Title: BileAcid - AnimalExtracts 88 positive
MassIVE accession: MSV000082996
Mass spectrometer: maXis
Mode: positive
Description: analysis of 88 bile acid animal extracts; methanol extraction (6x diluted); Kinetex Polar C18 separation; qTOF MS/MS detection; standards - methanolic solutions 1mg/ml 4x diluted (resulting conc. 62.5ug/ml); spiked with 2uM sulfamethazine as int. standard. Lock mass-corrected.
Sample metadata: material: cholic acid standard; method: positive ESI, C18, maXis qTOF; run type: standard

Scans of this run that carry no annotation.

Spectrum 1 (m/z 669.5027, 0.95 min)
622.0308 100
623.0322 14
602.0256 11
648.9847 6
539.9920 4
301.0121 3
582.0110 3

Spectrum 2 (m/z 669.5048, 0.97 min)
622.0286 100
623.0338 27
602.0208 18
648.9763 6
501.9882 5

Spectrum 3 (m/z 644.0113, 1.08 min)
644.0162 100
602.0222 34
603.0417 7
582.0182 6
542.0059 5
361.0509 4
350.9623 4
455.9917 4
436.0767 4
372.0004 4

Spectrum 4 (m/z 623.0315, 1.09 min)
623.0317 100
540.0054 93
477.9886 35
558.0162 32
475.9932 19
393.9700 18
455.9870 17
413.9773 13
415.9718 11
541.0080 11

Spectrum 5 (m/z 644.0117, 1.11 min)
644.0161 100
602.0237 51
603.0165 17
518.0031 10
582.0146 8
639.9683 7
641.0248 6
302.9501 6
542.0040 5
519.0141 5

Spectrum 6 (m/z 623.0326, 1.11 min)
623.0321 100
540.0060 92
477.9895 35
558.0175 30
475.9942 19
393.9713 18
455.9871 17
415.9728 13
413.9775 13
541.0082 11

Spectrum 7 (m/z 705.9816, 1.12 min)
644.0103 100
602.0181 28
705.9860 22
645.0099 15
603.0284 5
104.1103 5
685.9744 5
643.9338 4
582.0163 4
678.0101 4

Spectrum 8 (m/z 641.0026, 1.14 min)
602.0247 100
640.9982 19
603.0215 18
540.0145 11
582.0222 7
526.8232 6
625.4138 6
455.9895 6
562.0088 6
556.9646 6

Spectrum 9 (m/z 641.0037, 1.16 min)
602.0210 100
603.0356 20
582.0268 14
477.9902 7
539.9938 7
562.0194 7
637.9786 5
604.0046 5

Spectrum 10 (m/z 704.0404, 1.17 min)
644.0096 100
602.0305 18
645.0130 15
685.9779 6
622.0263 5
646.0204 5
677.9854 4
189.9736 4
582.0208 4

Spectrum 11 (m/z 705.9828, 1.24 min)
644.0112 100
705.9822 44
602.0242 24
645.0145 9
685.9745 8
582.0110 8
622.0276 5
102.9730 4
475.9897 4
470.9893 3

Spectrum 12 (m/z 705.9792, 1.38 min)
644.0145 100
602.0209 43
645.0172 26
705.9756 19
685.9691 10
603.0309 7
646.0168 6
622.0412 6
540.0178 5
582.0206 4

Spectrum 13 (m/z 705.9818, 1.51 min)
644.0134 100
602.0269 34
705.9863 31
645.0340 12
582.0188 7
622.0289 6
117.8804 5
703.9905 5
518.9861 4
134.9274 4

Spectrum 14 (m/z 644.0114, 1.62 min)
644.0161 100
602.0213 36
603.0334 13
562.0082 9
604.0215 7
597.9516 6
393.9748 5
331.0175 5
205.9719 5
415.9822 5

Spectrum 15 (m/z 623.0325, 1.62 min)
623.0319 100
540.0054 93
477.9899 33
558.0164 30
475.9936 20
393.9709 17
455.9872 15
415.9726 13
413.9775 11
541.0078 11

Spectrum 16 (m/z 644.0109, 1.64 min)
644.0105 100
602.0274 46
582.0280 11
352.0199 7
517.9973 6
398.9624 5
603.0248 4
393.9666 4
477.9868 4
562.0064 4

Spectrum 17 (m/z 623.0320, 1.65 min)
623.0325 100
540.0060 92
477.9894 38
558.0175 31
475.9935 21
393.9705 20
455.9883 18
413.9772 13
541.0081 13
415.9729 12

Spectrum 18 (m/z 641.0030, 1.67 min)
602.0222 100
603.0251 29
604.0262 9
582.0164 9
540.0067 7
470.8545 6

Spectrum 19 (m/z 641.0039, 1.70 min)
602.0241 100
603.0316 23
641.0095 16
540.0066 16
582.0364 9
135.9972 8
249.9631 8
466.8206 8
520.9776 8

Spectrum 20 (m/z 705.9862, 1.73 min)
644.0124 100
602.0249 28
645.0165 24
646.0171 13
685.9884 10
603.0291 8
582.0320 5
485.7938 5
622.0369 5

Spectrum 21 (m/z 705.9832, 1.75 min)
644.0120 100
705.9872 39
602.0245 31
645.0110 17
646.0141 8
685.9793 7
582.0167 5
603.0324 4

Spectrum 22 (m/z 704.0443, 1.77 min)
644.0123 100
602.0199 23
645.0160 15
637.9875 6
622.0256 5
169.0427 5
693.9404 5
646.0172 5
582.0223 5
537.9852 5

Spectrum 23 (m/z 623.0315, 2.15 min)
623.0320 100
540.0063 90
477.9889 35
558.0168 29
393.9711 19
475.9941 18
455.9881 16
415.9733 12
413.9779 11
541.0080 10

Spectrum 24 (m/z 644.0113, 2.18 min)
644.0106 100
602.0247 39
603.0268 7
582.0047 6
518.0110 5
352.9444 4
582.0439 4
436.9755 4
519.9869 4
457.9845 4

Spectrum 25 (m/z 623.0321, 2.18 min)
623.0319 100
540.0065 95
477.9884 40
558.0170 34
455.9876 20
393.9707 20
475.9939 19
415.9717 14
413.9771 13
541.0082 11

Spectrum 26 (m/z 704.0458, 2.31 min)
644.0087 100
645.0151 24
602.0125 23
539.9959 10
582.0265 8
167.0062 5
168.9363 4
603.0280 4

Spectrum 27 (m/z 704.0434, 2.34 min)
644.0142 100
602.0175 28
645.0097 18
622.0304 9
510.8134 5
395.0288 4
179.0180 4
603.0244 4
624.2009 4

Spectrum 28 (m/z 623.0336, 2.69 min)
623.0321 100
540.0064 90
477.9900 32
558.0168 32
393.9710 19
475.9937 19
455.9869 17
415.9727 14
413.9767 12
541.0106 11

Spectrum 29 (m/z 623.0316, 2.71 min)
623.0333 100
540.0069 94
477.9896 35
558.0176 30
475.9943 22
455.9878 18
393.9714 18
415.9728 12
413.9763 11
541.0092 10

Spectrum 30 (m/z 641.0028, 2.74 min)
602.0213 100
603.0179 16
540.0127 12
582.0061 5
622.0356 5
624.2794 5

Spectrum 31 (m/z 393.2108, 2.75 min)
393.2097 100
149.0254 5
288.9311 5
389.2530 4

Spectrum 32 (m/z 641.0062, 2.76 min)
602.0204 100
603.0245 16
640.9998 9
582.0112 9
540.0106 8
542.0114 7
477.9788 5
562.0194 5
317.9952 5
539.0088 4

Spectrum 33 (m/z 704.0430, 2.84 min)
644.0038 100
645.0055 12
602.0234 12
685.9771 10
258.1459 5
505.2199 5
646.0260 5
500.0028 5
458.8890 4
229.9457 4

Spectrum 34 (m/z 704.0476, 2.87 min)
644.0119 100
602.0187 20
645.0205 15
603.0312 7
646.0057 6
432.9261 4
619.9720 4
505.9778 4
255.0267 4
234.9803 4

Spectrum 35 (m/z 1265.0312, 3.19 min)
644.0089 100
645.0103 37
484.1048 10
646.0192 8
1082.4781 6
151.0116 5
622.0549 5
906.7823 5

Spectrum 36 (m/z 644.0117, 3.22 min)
644.0117 100
602.0258 42
603.0208 7
597.9647 6
540.0030 5
327.0768 4
517.9948 4
562.0001 4
271.9713 4
623.0184 4

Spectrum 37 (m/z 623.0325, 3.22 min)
623.0344 100
540.0074 98
477.9920 36
558.0188 33
475.9951 21
455.9887 20
393.9720 19
415.9737 14
413.9780 14
541.0107 11

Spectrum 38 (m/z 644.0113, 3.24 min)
644.0042 100
602.0196 48
603.0277 19
582.0119 16
540.0066 11
331.9565 10
393.9690 7
622.0168 7
427.9307 7
562.0085 6

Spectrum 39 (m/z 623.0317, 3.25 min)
623.0338 100
540.0085 98
477.9919 35
558.0191 29
475.9951 20
393.9716 19
455.9898 16
413.9784 13
415.9748 12
541.0101 10

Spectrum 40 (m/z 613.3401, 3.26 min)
613.3411 100
253.1341 7
351.0865 6
365.9535 5
583.7673 5

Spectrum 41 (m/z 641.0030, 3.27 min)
602.0234 100
603.0261 18
641.0065 15
622.0346 10
538.0199 8
582.0193 7
216.9492 6

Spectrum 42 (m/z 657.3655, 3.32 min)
657.3723 100
602.0196 14
457.2136 5
410.9831 5
195.0998 5
332.1341 5
448.8633 5
372.8748 5
173.1261 5
109.1005 4

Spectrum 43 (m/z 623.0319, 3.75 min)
623.0323 100
540.0075 96
477.9895 41
558.0175 33
393.9701 24
475.9951 23
455.9879 21
413.9777 14
415.9723 13
331.9534 12

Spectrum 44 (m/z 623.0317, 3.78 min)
540.0049 100
623.0317 99
477.9890 39
558.0165 31
475.9935 24
393.9696 22
455.9862 19
415.9720 14
413.9770 14
541.0076 12

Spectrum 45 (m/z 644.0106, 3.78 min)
644.0126 100
602.0225 34
524.2343 7
603.0221 6
155.0397 6
526.0015 6
535.1915 6
475.9934 5
622.0421 5

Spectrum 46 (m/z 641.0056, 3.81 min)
602.0208 100
641.0103 14
603.0284 11
542.2494 9
456.0031 9
604.0329 8
543.2480 7
569.2214 7
519.9879 6
505.3274 6

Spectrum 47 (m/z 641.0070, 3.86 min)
602.0242 100
603.0219 10
462.2259 9
573.2457 9
524.2451 8
331.9582 7
568.2241 6
318.8567 6
208.0628 5
552.2410 5

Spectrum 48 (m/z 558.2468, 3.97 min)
558.2441 100
556.2221 5
537.2541 4
107.9645 4
522.2327 4
341.2512 4
115.9624 3
479.0156 3
123.0573 3

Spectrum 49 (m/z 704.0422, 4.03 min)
644.0112 100
602.0182 23
645.0098 22
622.0341 7
582.0406 6
685.9786 6
211.9919 6
183.0927 5
333.9422 5
349.0342 5

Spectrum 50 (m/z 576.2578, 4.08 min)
576.2574 100
574.2383 6
213.1624 6
209.1371 5
211.1468 5
159.1165 4
377.2762 4
503.3038 4
502.2868 4
250.1159 4

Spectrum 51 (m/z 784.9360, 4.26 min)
462.2665 100
538.2795 100
539.2849 38
516.2975 30
208.0635 26
337.2529 23
463.2712 23
520.2700 23
498.2887 20
480.2779 13

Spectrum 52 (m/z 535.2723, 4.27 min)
502.2604 100
148.0041 76
484.2501 57
520.2710 46
462.2651 44
413.2645 41
337.2533 34
431.2742 31
208.0641 30
500.2127 23

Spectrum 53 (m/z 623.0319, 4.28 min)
623.0328 100
540.0071 94
477.9896 36
558.0164 32
475.9937 21
393.9708 20
455.9877 18
413.9771 14
415.9716 13
541.0093 10

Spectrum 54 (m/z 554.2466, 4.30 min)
554.2441 100
536.2383 19
537.2369 10
552.2266 6
518.2283 6
538.2244 5
126.0237 4
199.9874 4
148.0022 4
145.1029 3

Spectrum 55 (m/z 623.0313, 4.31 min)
540.0067 100
623.0331 100
477.9897 37
558.0170 34
475.9949 22
393.9709 22
455.9893 19
413.9765 14
415.9731 14
541.0087 12

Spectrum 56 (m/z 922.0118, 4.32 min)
922.0107 100
542.2498 11
789.9960 4
544.2670 3
800.2308 3
552.1976 3
543.2529 2
431.9385 2
677.9732 2
876.8565 2

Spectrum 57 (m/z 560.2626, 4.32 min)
560.2609 100
520.2537 9
558.2437 8
504.3068 8
338.2559 8
126.0250 7
169.0948 6
107.0858 6
189.1599 6
556.2730 6

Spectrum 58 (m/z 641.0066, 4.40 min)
602.0258 100
622.0298 14
582.0130 9
603.0224 9
393.9745 8
562.0217 7
476.0049 7
466.2976 7
313.1777 7
580.3026 6

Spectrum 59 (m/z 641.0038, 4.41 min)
602.0231 100
603.0295 21
518.0132 14
641.0032 13
539.9998 11
156.9924 10
137.0771 9
134.9634 9
472.1073 9
587.2230 9

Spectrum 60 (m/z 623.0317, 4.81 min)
623.0314 100
540.0060 97
477.9895 37
558.0162 31
475.9926 22
393.9707 19
455.9875 18
413.9758 16
415.9728 13
541.0075 12
